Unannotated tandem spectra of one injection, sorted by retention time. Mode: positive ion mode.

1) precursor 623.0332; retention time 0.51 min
269.9355 | 34 / 289.9357 | 23 / 331.9608 | 24 / 333.9531 | 19 / 393.9698 | 19 / 413.9732 | 38 / 415.9710 | 23 / 416.9883 | 21 / 455.9930 | 21 / 477.9960 | 65 / 540.0010 | 32 / 541.0129 | 28 / 558.0154 | 31 / 623.0273 | 100

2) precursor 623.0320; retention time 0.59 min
204.9683 | 21 / 267.9434 | 16 / 309.9538 | 16 / 327.9570 | 24 / 331.9524 | 29 / 332.9325 | 17 / 349.9656 | 20 / 351.9593 | 47 / 353.9549 | 18 / 393.9651 | 48 / 413.9722 | 31 / 415.9769 | 17 / 455.9879 | 26 / 475.9938 | 29 / 477.9897 | 19 / 540.0071 | 39 / 558.0164 | 33 / 623.0276 | 100

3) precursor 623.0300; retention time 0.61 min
269.9390 | 29 / 287.9427 | 27 / 292.9260 | 28 / 329.9660 | 29 / 331.9567 | 66 / 373.9657 | 29 / 393.9687 | 57 / 413.9787 | 29 / 415.9701 | 27 / 455.9920 | 25 / 457.9910 | 27 / 475.9944 | 54 / 477.9863 | 56 / 478.9811 | 21 / 540.0067 | 78 / 558.0145 | 56 / 623.0298 | 100

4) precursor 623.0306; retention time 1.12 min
125.9923 | 50 / 268.9824 | 22 / 285.9525 | 23 / 289.9389 | 28 / 329.9624 | 29 / 331.9560 | 31 / 373.9575 | 40 / 393.9665 | 39 / 396.9473 | 30 / 413.9734 | 40 / 455.9843 | 33 / 457.9921 | 29 / 476.0001 | 37 / 477.9918 | 23 / 540.0026 | 100 / 541.0001 | 28 / 558.0085 | 41 / 623.0287 | 95

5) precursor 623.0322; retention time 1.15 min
168.0007 | 38 / 182.9742 | 16 / 188.0711 | 23 / 247.9366 | 16 / 289.9431 | 30 / 290.9238 | 18 / 371.9756 | 22 / 393.9728 | 42 / 395.9611 | 22 / 413.9792 | 47 / 455.9803 | 37 / 475.9968 | 27 / 476.9891 | 20 / 477.9885 | 33 / 496.0102 | 29 / 540.0056 | 59 / 558.0165 | 23 / 623.0330 | 100

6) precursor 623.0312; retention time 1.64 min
167.9981 | 27 / 267.9400 | 25 / 269.9312 | 44 / 274.9298 | 30 / 331.9495 | 33 / 333.9438 | 35 / 393.9677 | 100 / 395.9849 | 27 / 413.9772 | 33 / 415.9720 | 32 / 416.9449 | 27 / 475.9932 | 56 / 477.0025 | 30 / 477.9880 | 24 / 540.0057 | 52 / 541.0170 | 27 / 558.0209 | 44 / 623.0287 | 85

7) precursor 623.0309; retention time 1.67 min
206.9650 | 39 / 245.9402 | 42 / 289.9432 | 53 / 308.9378 | 33 / 309.9584 | 57 / 331.9532 | 51 / 349.9694 | 33 / 391.9639 | 28 / 393.9695 | 52 / 413.9763 | 33 / 415.9656 | 67 / 455.9824 | 49 / 475.9908 | 58 / 477.9916 | 47 / 540.0028 | 100 / 541.0085 | 38 / 558.0083 | 62 / 623.0296 | 100

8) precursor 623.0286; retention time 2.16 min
245.9385 | 23 / 247.9348 | 25 / 268.9886 | 25 / 274.9319 | 41 / 291.9357 | 28 / 311.9535 | 24 / 331.9502 | 70 / 349.9576 | 25 / 353.9609 | 20 / 391.9759 | 23 / 393.9707 | 27 / 413.9848 | 34 / 455.9845 | 28 / 476.9841 | 28 / 477.9868 | 46 / 540.0070 | 42 / 558.0107 | 73 / 623.0308 | 100

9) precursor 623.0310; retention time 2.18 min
287.9539 | 19 / 289.9423 | 27 / 311.9442 | 24 / 311.9751 | 27 / 331.9503 | 29 / 351.9621 | 32 / 393.9675 | 31 / 413.9768 | 22 / 414.9631 | 22 / 415.9703 | 29 / 416.9619 | 21 / 455.9848 | 39 / 475.9917 | 69 / 477.9890 | 33 / 540.0056 | 35 / 541.0063 | 25 / 558.0088 | 44 / 623.0370 | 100

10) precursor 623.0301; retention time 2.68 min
227.9891 | 31 / 246.9239 | 23 / 287.9473 | 23 / 290.9244 | 27 / 331.9541 | 36 / 349.9647 | 21 / 351.9558 | 22 / 391.9804 | 22 / 413.9798 | 31 / 455.9875 | 34 / 457.9830 | 33 / 475.9921 | 31 / 477.9865 | 66 / 540.0061 | 100 / 541.0042 | 22 / 558.0188 | 58 / 559.0143 | 25 / 623.0302 | 89

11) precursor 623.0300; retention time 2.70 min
206.9672 | 26 / 248.9232 | 27 / 287.9456 | 31 / 290.9216 | 32 / 291.9363 | 30 / 311.9448 | 23 / 329.9598 | 24 / 351.9625 | 28 / 353.9529 | 23 / 393.9673 | 59 / 413.9753 | 56 / 457.9826 | 31 / 475.9912 | 71 / 477.9850 | 30 / 540.0018 | 62 / 542.0094 | 31 / 558.0187 | 56 / 623.0294 | 100

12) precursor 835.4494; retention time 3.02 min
225.1211 | 3 / 230.1344 | 5 / 268.1698 | 4 / 270.1258 | 6 / 286.1327 | 4 / 309.1788 | 6 / 316.1305 | 10 / 348.1463 | 3 / 393.1953 | 4 / 412.2072 | 4 / 429.2193 | 100 / 430.2222 | 44 / 431.2219 | 4 / 432.2255 | 5

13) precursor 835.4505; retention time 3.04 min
267.1688 | 16 / 286.1385 | 5 / 309.1758 | 7 / 316.1363 | 8 / 394.1524 | 5 / 429.2212 | 100 / 429.2836 | 5 / 430.2235 | 31 / 431.2266 | 10 / 781.4078 | 6

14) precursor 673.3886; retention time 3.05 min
129.1014 | 10 / 143.1164 | 15 / 144.1231 | 8 / 171.1133 | 15 / 201.1228 | 22 / 202.1249 | 5 / 211.1161 | 4 / 211.1732 | 6 / 213.1294 | 5 / 222.1226 | 4 / 240.1366 | 4 / 257.1599 | 11 / 258.1453 | 29 / 286.1400 | 37 / 353.2137 | 7 / 371.2269 | 5 / 429.2180 | 8 / 673.3879 | 100

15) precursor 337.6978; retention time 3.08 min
129.1014 | 22 / 130.0856 | 16 / 141.1033 | 11 / 143.1173 | 100 / 144.1181 | 17 / 156.1016 | 17 / 157.0949 | 10 / 171.1131 | 26 / 201.1232 | 34 / 202.1242 | 10 / 229.1173 | 18 / 240.1319 | 15 / 242.1491 | 12 / 257.1592 | 17 / 258.1441 | 24 / 275.1700 | 10 / 287.1483 | 10 / 308.6851 | 13

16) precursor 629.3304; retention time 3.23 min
194.1159 | 5 / 212.1232 | 4 / 257.1941 | 6 / 270.1298 | 9 / 325.2203 | 5 / 382.1979 | 6 / 408.2152 | 5 / 434.2684 | 5 / 467.2808 | 10 / 483.2780 | 5 / 506.2863 | 9 / 509.2945 | 7 / 510.2930 | 9 / 528.2897 | 5 / 620.8290 | 5 / 626.3598 | 10 / 627.3642 | 10 / 629.3367 | 100

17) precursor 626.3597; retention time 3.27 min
270.1279 | 72 / 277.1914 | 66 / 307.1602 | 36 / 307.1990 | 46 / 339.1662 | 35 / 362.2404 | 45 / 366.2345 | 38 / 405.2845 | 41 / 408.2095 | 54 / 447.2923 | 52 / 467.2826 | 49 / 482.2855 | 36 / 506.2787 | 65 / 509.2943 | 55 / 510.2930 | 44 / 607.3531 | 51 / 611.3246 | 46 / 626.3640 | 100

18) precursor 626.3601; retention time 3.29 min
164.1069 | 39 / 183.1114 | 34 / 194.1168 | 29 / 196.1321 | 45 / 230.1379 | 32 / 270.1319 | 30 / 277.1945 | 42 / 305.1827 | 28 / 307.2038 | 33 / 405.2857 | 30 / 408.2090 | 41 / 467.2822 | 27 / 506.2761 | 92 / 507.2844 | 29 / 509.2995 | 26 / 521.2836 | 79 / 528.2836 | 30 / 626.3605 | 100

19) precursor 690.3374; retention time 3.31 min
116.0715 | 11 / 212.0709 | 9 / 213.1226 | 100 / 214.1260 | 12 / 248.0961 | 14 / 266.1057 | 6 / 281.0939 | 6 / 283.1110 | 10 / 301.1196 | 21 / 311.1053 | 11 / 319.1313 | 7 / 329.1152 | 19 / 347.1254 | 7 / 424.1844 | 6 / 636.3066 | 13 / 672.3199 | 15 / 673.3339 | 9 / 690.3394 | 25

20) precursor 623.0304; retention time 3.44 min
185.9507 | 29 / 245.9350 | 21 / 248.9785 | 29 / 269.9350 | 32 / 331.9466 | 34 / 351.9654 | 20 / 393.9691 | 43 / 411.9867 | 27 / 413.9767 | 42 / 415.9677 | 41 / 455.9875 | 52 / 475.9941 | 75 / 477.9826 | 36 / 496.0024 | 20 / 540.0050 | 81 / 558.0144 | 37 / 590.3478 | 28 / 623.0308 | 100

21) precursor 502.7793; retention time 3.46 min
164.1068 | 14 / 194.1175 | 15 / 196.1335 | 23 / 199.1801 | 10 / 212.1286 | 58 / 230.1398 | 95 / 248.1490 | 18 / 277.1920 | 57 / 279.2068 | 14 / 289.1911 | 10 / 305.1859 | 8 / 307.2014 | 20 / 325.2127 | 46 / 422.2670 | 100 / 434.2657 | 26 / 452.2778 | 60 / 470.2876 | 35 / 488.2987 | 68

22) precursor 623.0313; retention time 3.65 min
129.1033 | 23 / 207.1129 | 30 / 245.9404 | 28 / 252.0132 | 23 / 290.9305 | 20 / 331.9495 | 41 / 373.9584 | 28 / 393.9722 | 31 / 413.9843 | 31 / 455.9815 | 41 / 475.9912 | 22 / 477.9833 | 43 / 540.0078 | 79 / 558.0139 | 64 / 620.2570 | 39 / 620.2991 | 35 / 620.7907 | 25 / 623.0276 | 100

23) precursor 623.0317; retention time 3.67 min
131.9619 | 21 / 204.9762 | 28 / 267.9386 | 23 / 289.9455 | 32 / 329.9529 | 30 / 351.9601 | 36 / 353.9526 | 38 / 393.9712 | 55 / 413.9773 | 44 / 415.9773 | 43 / 455.9866 | 56 / 475.9918 | 43 / 477.9898 | 37 / 540.0042 | 72 / 540.1024 | 23 / 541.0121 | 38 / 558.0250 | 53 / 623.0325 | 100

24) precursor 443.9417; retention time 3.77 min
120.0629 | 5 / 120.0814 | 8 / 166.0860 | 13 / 169.0975 | 5 / 185.1647 | 10 / 199.1797 | 85 / 200.1816 | 8 / 202.1236 | 4 / 213.1612 | 4 / 219.1338 | 100 / 220.1388 | 14 / 227.0298 | 4 / 227.1747 | 86 / 228.1794 | 14 / 282.2286 | 4 / 326.2451 | 75 / 327.2454 | 11 / 427.2881 | 9

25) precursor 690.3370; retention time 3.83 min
213.1226 | 100 / 214.1271 | 19 / 230.0842 | 6 / 248.0936 | 11 / 283.1100 | 12 / 301.1239 | 7 / 311.1022 | 8 / 319.1360 | 7 / 320.1381 | 8 / 329.1155 | 7 / 347.1235 | 11 / 478.2159 | 23 / 606.2953 | 4 / 636.3047 | 10 / 672.3326 | 12 / 688.3694 | 5 / 690.3380 | 14

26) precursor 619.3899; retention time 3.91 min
194.1180 | 36 / 227.9877 | 36 / 230.1371 | 84 / 231.1385 | 36 / 277.1866 | 40 / 325.2133 | 46 / 353.2091 | 31 / 393.9713 | 32 / 455.9892 | 51 / 475.9913 | 79 / 477.9909 | 31 / 535.3539 | 48 / 539.9993 | 100 / 558.0188 | 37 / 565.3580 | 54 / 566.3646 | 88 / 601.3806 | 41 / 619.3835 | 62

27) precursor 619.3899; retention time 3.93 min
129.1003 | 34 / 196.1344 | 68 / 212.1304 | 52 / 230.1392 | 76 / 277.1932 | 46 / 289.1917 | 35 / 307.2012 | 66 / 393.9711 | 60 / 415.9764 | 33 / 457.3485 | 33 / 475.9915 | 41 / 477.9888 | 53 / 535.3507 | 61 / 540.0084 | 77 / 558.0146 | 100 / 565.3595 | 60 / 601.3743 | 32 / 619.3887 | 88

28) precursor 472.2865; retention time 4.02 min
102.0693 | 7 / 120.0816 | 10 / 132.1027 | 5 / 133.0839 | 18 / 134.0916 | 5 / 155.0977 | 12 / 177.1126 | 22 / 199.1250 | 7 / 210.1199 | 6 / 219.1502 | 6 / 221.1375 | 19 / 222.1384 | 6 / 229.1538 | 100 / 230.1567 | 13 / 267.1344 | 5 / 273.1174 | 5 / 309.1947 | 7 / 353.2238 | 6

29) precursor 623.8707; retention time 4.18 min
124.0793 | 3 / 133.0848 | 14 / 144.0740 | 4 / 177.1127 | 5 / 185.1629 | 5 / 221.1388 | 3 / 265.1707 | 3 / 416.9673 | 2 / 519.9948 | 3 / 540.0086 | 9 / 558.0182 | 4 / 612.8797 | 3 / 613.3696 | 3 / 621.3970 | 4 / 621.9022 | 5 / 622.0287 | 100 / 622.3055 | 5 / 623.8675 | 5

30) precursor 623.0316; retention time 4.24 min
156.0763 | 30 / 243.9357 | 24 / 247.9369 | 20 / 269.9436 | 22 / 331.9518 | 19 / 333.0630 | 18 / 353.2241 | 17 / 353.9517 | 26 / 393.9644 | 22 / 415.9633 | 21 / 455.9836 | 34 / 457.9724 | 19 / 465.2749 | 18 / 475.9912 | 19 / 477.9855 | 43 / 540.0015 | 65 / 540.0956 | 34 / 623.0309 | 100

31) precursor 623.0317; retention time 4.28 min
133.0893 | 47 / 208.9796 | 30 / 247.9279 | 42 / 287.9489 | 51 / 290.9290 | 45 / 329.9650 | 45 / 331.9479 | 33 / 333.0619 | 37 / 351.9617 | 31 / 392.9664 | 48 / 393.9688 | 53 / 413.9775 | 37 / 415.9734 | 63 / 475.9893 | 37 / 477.9879 | 62 / 540.0088 | 100 / 558.0197 | 50 / 623.0288 | 85

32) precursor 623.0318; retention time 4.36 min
125.9932 | 19 / 197.1295 | 20 / 246.9221 | 19 / 247.9438 | 18 / 269.9334 | 18 / 287.9480 | 21 / 289.9434 | 24 / 296.1899 | 20 / 331.9504 | 19 / 353.9553 | 19 / 393.9701 | 34 / 413.9836 | 31 / 455.9926 | 21 / 475.9945 | 26 / 477.9905 | 47 / 540.0045 | 100 / 541.0148 | 24 / 623.0340 | 45

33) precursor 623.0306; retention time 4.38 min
287.9476 | 36 / 289.9417 | 58 / 292.9252 | 37 / 310.9997 | 38 / 336.9452 | 36 / 352.9431 | 36 / 393.9677 | 46 / 413.9770 | 78 / 415.9730 | 32 / 455.9865 | 39 / 457.9835 | 29 / 477.0011 | 35 / 477.9870 | 57 / 540.0078 | 100 / 541.0095 | 30 / 558.0100 | 39 / 621.3345 | 43 / 623.0352 | 87

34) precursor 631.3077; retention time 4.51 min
133.1030 | 7 / 151.9844 | 10 / 157.0999 | 13 / 199.1460 | 8 / 209.1326 | 19 / 213.1627 | 12 / 224.1516 | 9 / 229.1546 | 7 / 241.0304 | 35 / 242.0320 | 8 / 263.1835 | 11 / 319.2435 | 19 / 335.2328 | 10 / 337.2502 | 37 / 338.2549 | 14 / 457.2559 | 9 / 577.2715 | 15 / 631.3082 | 100

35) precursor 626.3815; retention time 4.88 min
102.0674 | 40 / 124.0810 | 36 / 133.0858 | 86 / 144.0776 | 17 / 146.0938 | 46 / 155.0981 | 26 / 168.1059 | 25 / 177.1120 | 100 / 178.1160 | 13 / 188.1024 | 14 / 190.1208 | 22 / 199.1257 | 31 / 221.1377 | 38 / 232.1279 | 12 / 243.1512 | 36 / 265.1645 | 36 / 309.1895 | 16 / 373.2728 | 14

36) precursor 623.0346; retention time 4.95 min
102.0673 | 42 / 124.0807 | 44 / 133.0860 | 100 / 146.0941 | 32 / 155.1008 | 22 / 166.0867 | 24 / 177.1123 | 63 / 188.0996 | 21 / 190.1227 | 31 / 199.1260 | 40 / 212.1331 | 18 / 221.1362 | 37 / 243.1519 | 23 / 265.1649 | 40 / 414.2960 | 37 / 432.3106 | 24 / 540.0034 | 25 / 623.0341 | 40

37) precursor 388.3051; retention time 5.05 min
109.1002 | 3 / 144.1002 | 5 / 149.1319 | 3 / 191.1808 | 6 / 237.1457 | 7 / 311.2175 | 6 / 337.2427 | 3 / 353.2431 | 10 / 355.2613 | 9 / 356.2607 | 3 / 371.2555 | 7 / 373.2727 | 9 / 386.3048 | 6 / 388.3058 | 100

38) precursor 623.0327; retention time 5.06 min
133.0853 | 92 / 146.0923 | 32 / 168.1039 | 25 / 177.1125 | 63 / 186.1200 | 19 / 221.1378 | 39 / 232.1247 | 20 / 243.1479 | 23 / 287.1876 | 23 / 309.1825 | 17 / 413.9785 | 16 / 415.9596 | 34 / 455.9871 | 34 / 476.0068 | 17 / 477.9916 | 53 / 540.0046 | 67 / 558.0020 | 30 / 623.0318 | 100

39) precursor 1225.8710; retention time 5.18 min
337.2524 | 6 / 355.2668 | 95 / 355.8809 | 3 / 356.2681 | 68 / 357.2693 | 8 / 373.2781 | 100 / 373.9093 | 6 / 374.2795 | 86 / 375.2806 | 11 / 391.2847 | 21 / 392.2874 | 6 / 781.5619 | 3 / 799.5725 | 7 / 800.5751 | 4 / 817.5867 | 99 / 818.5900 | 87 / 819.5911 | 43 / 820.5937 | 7

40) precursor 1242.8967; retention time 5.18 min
355.2642 | 50 / 356.2664 | 11 / 373.2751 | 100 / 374.2778 | 24 / 375.2807 | 3 / 391.2854 | 11 / 392.2870 | 3 / 426.3225 | 79 / 427.3254 | 17 / 431.2771 | 10 / 799.5744 | 3 / 817.5824 | 23 / 818.5870 | 12 / 819.5883 | 4 / 834.6117 | 75 / 835.6150 | 42 / 836.6141 | 10 / 839.5655 | 6

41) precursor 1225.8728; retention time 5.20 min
337.2534 | 6 / 355.2661 | 97 / 355.8806 | 2 / 356.2676 | 47 / 357.2700 | 5 / 373.2777 | 100 / 373.9075 | 4 / 374.2789 | 78 / 375.2808 | 10 / 391.2844 | 14 / 392.2884 | 4 / 781.5593 | 2 / 799.5716 | 5 / 800.5749 | 3 / 817.5858 | 97 / 818.5899 | 80 / 819.5901 | 33 / 820.5934 | 5

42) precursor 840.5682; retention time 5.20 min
355.2629 | 6 / 356.2666 | 4 / 357.2701 | 2 / 373.2728 | 2 / 374.2787 | 2 / 375.2806 | 1 / 427.3251 | 2 / 428.3263 | 1 / 431.2788 | 100 / 432.2810 | 27 / 433.2831 | 5 / 449.2871 | 6 / 450.2918 | 1 / 819.5881 | 1 / 840.5688 | 14

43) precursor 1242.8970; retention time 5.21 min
355.2637 | 38 / 356.2666 | 12 / 373.2744 | 100 / 374.2773 | 23 / 375.2804 | 3 / 391.2853 | 11 / 392.2868 | 4 / 426.3217 | 78 / 427.3244 | 17 / 428.3272 | 3 / 431.2766 | 12 / 817.5824 | 23 / 818.5864 | 13 / 819.5881 | 4 / 834.6104 | 76 / 835.6120 | 40 / 836.6163 | 8 / 839.5654 | 8

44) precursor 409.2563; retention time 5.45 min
351.1786 | 5 / 351.2073 | 6 / 363.3392 | 6 / 392.3000 | 5 / 407.2383 | 4 / 407.3148 | 7 / 409.2579 | 100

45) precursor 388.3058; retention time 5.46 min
145.1001 | 7 / 147.1168 | 5 / 159.1174 | 4 / 181.1214 | 4 / 239.1781 | 7 / 254.1996 | 4 / 279.2267 | 5 / 329.2278 | 5 / 337.2507 | 5 / 351.2502 | 4 / 355.2623 | 5 / 369.2756 | 6 / 373.2769 | 4 / 386.2160 | 5 / 386.2891 | 4 / 388.3054 | 100

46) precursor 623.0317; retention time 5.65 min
146.0946 | 33 / 177.1092 | 37 / 245.9483 | 35 / 287.9449 | 23 / 311.9473 | 32 / 331.9563 | 28 / 413.9752 | 25 / 455.9879 | 34 / 475.9848 | 22 / 477.9795 | 61 / 540.0043 | 68 / 623.0345 | 100

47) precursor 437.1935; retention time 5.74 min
434.3404 | 5 / 437.1927 | 100

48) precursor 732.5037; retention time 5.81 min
282.2791 | 19 / 300.2908 | 19 / 301.2909 | 6 / 318.3007 | 100 / 318.3508 | 5 / 319.3031 | 18 / 319.3529 | 6 / 320.3088 | 6 / 437.1936 | 28 / 438.2092 | 5

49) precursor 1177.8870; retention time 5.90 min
175.1482 | 2 / 195.1377 | 2 / 243.2109 | 2 / 321.2560 | 2 / 339.2679 | 10 / 340.2713 | 2 / 357.2819 | 100 / 357.8991 | 3 / 358.2836 | 62 / 359.2855 | 8 / 375.2893 | 17 / 376.2928 | 4 / 393.2995 | 4 / 749.5721 | 3 / 767.5811 | 2 / 785.5958 | 57 / 786.5977 | 38 / 787.5997 | 8

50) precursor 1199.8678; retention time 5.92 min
357.2778 | 7 / 358.2844 | 2 / 415.2826 | 100 / 416.2861 | 26 / 417.2884 | 5 / 418.2867 | 1 / 433.2921 | 16 / 434.2940 | 7 / 611.4260 | 1 / 611.9315 | 2 / 806.5238 | 1 / 807.5742 | 26 / 808.5777 | 15 / 809.5798 | 3 / 810.5872 | 1

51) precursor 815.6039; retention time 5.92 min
159.1175 | 5 / 199.1492 | 5 / 213.1622 | 5 / 319.2407 | 7 / 337.2529 | 14 / 338.2551 | 4 / 357.2762 | 12 / 369.2794 | 100 / 370.2830 | 28 / 375.2877 | 4 / 387.2899 | 75 / 388.2921 | 23 / 389.2972 | 6 / 393.2605 | 4 / 405.3003 | 25 / 406.3037 | 8 / 423.3091 | 20 / 424.3174 | 5

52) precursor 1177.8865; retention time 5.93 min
161.1304 | 2 / 175.1490 | 1 / 195.1381 | 1 / 221.1533 | 2 / 229.1935 | 2 / 275.2011 | 1 / 339.2662 | 5 / 357.2796 | 100 / 358.2827 | 24 / 359.2851 | 3 / 375.2892 | 10 / 376.2933 | 2 / 393.2987 | 3 / 749.5717 | 2 / 767.5740 | 1 / 785.5939 | 26 / 786.5966 | 15 / 787.6006 | 4

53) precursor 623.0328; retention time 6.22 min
177.0965 | 31 / 337.2720 | 44 / 393.9773 | 43 / 413.9778 | 41 / 477.9883 | 35 / 540.0072 | 79 / 558.0231 | 33 / 623.0300 | 100

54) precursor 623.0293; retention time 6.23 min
287.9456 | 30 / 289.9468 | 56 / 290.0004 | 46 / 351.9581 | 43 / 393.9703 | 60 / 455.9845 | 56 / 540.0009 | 100 / 623.0317 | 68

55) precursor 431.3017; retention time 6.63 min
112.0257 | 29 / 121.0360 | 7 / 131.0033 | 8 / 183.1753 | 6 / 203.1124 | 15 / 223.0502 | 33 / 239.1302 | 9 / 257.1415 | 6 / 275.1519 | 16 / 294.1943 | 100 / 294.6961 | 64 / 295.1944 | 14 / 295.7047 | 7 / 296.1917 | 6 / 314.7099 | 7 / 331.1684 | 7 / 349.1899 | 8 / 431.3065 | 6

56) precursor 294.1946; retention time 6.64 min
112.0282 | 14 / 121.0333 | 8 / 131.0008 | 9 / 149.0131 | 7 / 183.1741 | 58 / 184.1781 | 10 / 201.1848 | 6 / 203.1111 | 28 / 223.0474 | 21 / 247.2383 | 5 / 257.2106 | 100 / 258.2153 | 18 / 259.2190 | 12 / 275.1506 | 9 / 275.2221 | 15 / 276.1565 | 8 / 276.2257 | 6 / 294.1953 | 46

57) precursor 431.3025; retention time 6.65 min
112.0287 | 31 / 113.0304 | 4 / 131.0010 | 13 / 167.0217 | 9 / 183.1709 | 5 / 203.1103 | 14 / 223.0475 | 18 / 224.0477 | 8 / 275.1521 | 7 / 294.1945 | 100 / 294.6964 | 52 / 295.1937 | 13 / 296.6926 | 4 / 315.2157 | 5 / 331.1782 | 5 / 350.2113 | 4 / 429.3192 | 5

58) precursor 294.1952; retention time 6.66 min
112.0276 | 29 / 131.0000 | 11 / 149.0102 | 7 / 165.1634 | 8 / 183.1747 | 62 / 184.1770 | 9 / 201.1862 | 9 / 203.1113 | 35 / 219.1701 | 15 / 223.0488 | 16 / 247.2364 | 9 / 257.2098 | 100 / 258.2122 | 29 / 265.2511 | 6 / 275.1527 | 16 / 275.2203 | 22 / 279.2278 | 7 / 294.1941 | 29

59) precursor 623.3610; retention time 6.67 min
239.1294 | 78 / 257.1398 | 55 / 275.1534 | 94 / 289.9452 | 29 / 331.1770 | 31 / 331.9650 | 29 / 347.1711 | 46 / 347.2172 | 100 / 349.1892 | 48 / 349.3114 | 35 / 391.9736 | 29 / 393.9752 | 38 / 394.0258 | 31 / 455.9852 | 53 / 475.9900 | 56 / 477.9846 | 53 / 540.0078 | 37 / 623.3589 | 44

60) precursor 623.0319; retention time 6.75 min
146.0939 | 21 / 165.0890 | 33 / 243.1223 | 24 / 287.9503 | 22 / 331.9509 | 41 / 393.9670 | 41 / 413.9809 | 40 / 415.9840 | 26 / 475.9951 | 36 / 477.9889 | 51 / 540.0078 | 38 / 558.0190 | 26 / 621.2996 | 40 / 623.0280 | 100

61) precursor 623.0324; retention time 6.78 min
257.1424 | 28 / 275.1537 | 58 / 275.2179 | 31 / 293.1615 | 50 / 313.1732 | 36 / 331.1779 | 27 / 347.2191 | 23 / 367.1448 | 30 / 425.2861 | 31 / 475.9954 | 25 / 477.9931 | 45 / 495.3350 | 34 / 513.3550 | 24 / 540.0083 | 49 / 540.9967 | 39 / 558.0005 | 30 / 587.3874 | 52 / 623.0305 | 100

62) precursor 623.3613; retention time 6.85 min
257.1429 | 17 / 275.1532 | 100 / 275.1906 | 11 / 331.1784 | 15 / 349.1664 | 11 / 351.1620 | 11 / 353.9637 | 14 / 373.9592 | 11 / 395.9543 | 10 / 413.9710 | 13 / 425.2927 | 26 / 455.9846 | 12 / 475.9883 | 17 / 477.9899 | 19 / 540.0067 | 23 / 541.0095 | 21 / 558.0165 | 12 / 587.3835 | 14

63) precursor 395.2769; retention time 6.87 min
121.1018 | 5 / 144.1006 | 11 / 237.2243 | 7 / 339.2527 | 10 / 393.2607 | 53 / 395.2759 | 100

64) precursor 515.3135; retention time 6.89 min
104.1078 | 58 / 136.9304 | 6 / 146.9815 | 20 / 176.9900 | 4 / 240.1009 | 8 / 313.2720 | 44 / 314.2766 | 5 / 393.1763 | 4 / 415.2220 | 5 / 449.1970 | 4 / 459.2471 | 100 / 460.2543 | 6 / 478.3263 | 14 / 479.3359 | 5 / 515.3137 | 41

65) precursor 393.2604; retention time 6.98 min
391.2430 | 17 / 393.2604 | 100

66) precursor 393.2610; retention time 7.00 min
391.2423 | 16 / 393.2617 | 100

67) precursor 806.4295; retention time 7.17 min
106.0633 | 6 / 122.0587 | 11 / 140.0692 | 12 / 152.0701 | 14 / 170.0806 | 7 / 188.0911 | 11 / 206.1021 | 6 / 220.0360 | 11 / 294.0745 | 13 / 341.3043 | 100 / 342.3075 | 26 / 542.3208 | 10 / 560.3345 | 26 / 561.3325 | 8 / 770.4073 | 7 / 771.4241 | 5 / 788.4186 | 14 / 806.4287 | 78

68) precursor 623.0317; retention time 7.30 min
351.2503 | 27 / 408.7112 | 27 / 415.9719 | 37 / 429.3162 | 32 / 477.9923 | 49 / 540.0002 | 45 / 558.0211 | 34 / 621.4090 | 22 / 623.0281 | 100

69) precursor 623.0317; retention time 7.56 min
312.9335 | 17 / 331.9495 | 30 / 341.3102 | 19 / 353.9561 | 24 / 393.9679 | 54 / 395.9634 | 31 / 413.9767 | 36 / 455.9828 | 52 / 475.9954 | 32 / 477.9860 | 54 / 540.0017 | 100 / 558.0123 | 24 / 623.0266 | 57

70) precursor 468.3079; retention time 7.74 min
140.0660 | 3 / 168.0397 | 3 / 184.0749 | 4 / 245.1483 | 33 / 246.1529 | 8 / 297.1580 | 4 / 335.1751 | 4 / 466.2851 | 4 / 468.3074 | 100

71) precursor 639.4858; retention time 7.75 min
239.1316 | 27 / 257.1423 | 63 / 258.1441 | 11 / 275.1522 | 100 / 276.1602 | 23 / 277.1874 | 8 / 279.1450 | 6 / 293.1622 | 37 / 294.1666 | 10 / 319.2188 | 7 / 349.2315 | 8 / 439.3069 | 37 / 440.3107 | 8 / 457.3205 | 62 / 458.3234 | 20 / 459.3330 | 9 / 475.3274 | 12 / 476.3293 | 12

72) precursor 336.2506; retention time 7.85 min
334.3113 | 3 / 336.2509 | 100

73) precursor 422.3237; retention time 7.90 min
367.3134 | 4 / 422.3235 | 100

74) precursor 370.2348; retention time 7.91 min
188.0694 | 4 / 370.2352 | 100

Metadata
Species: Homo sapiens
Mass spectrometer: maXis
Study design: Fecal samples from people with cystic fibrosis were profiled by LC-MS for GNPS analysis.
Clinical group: cystic fibrosis
Material: feces
Data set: CF Fecal study
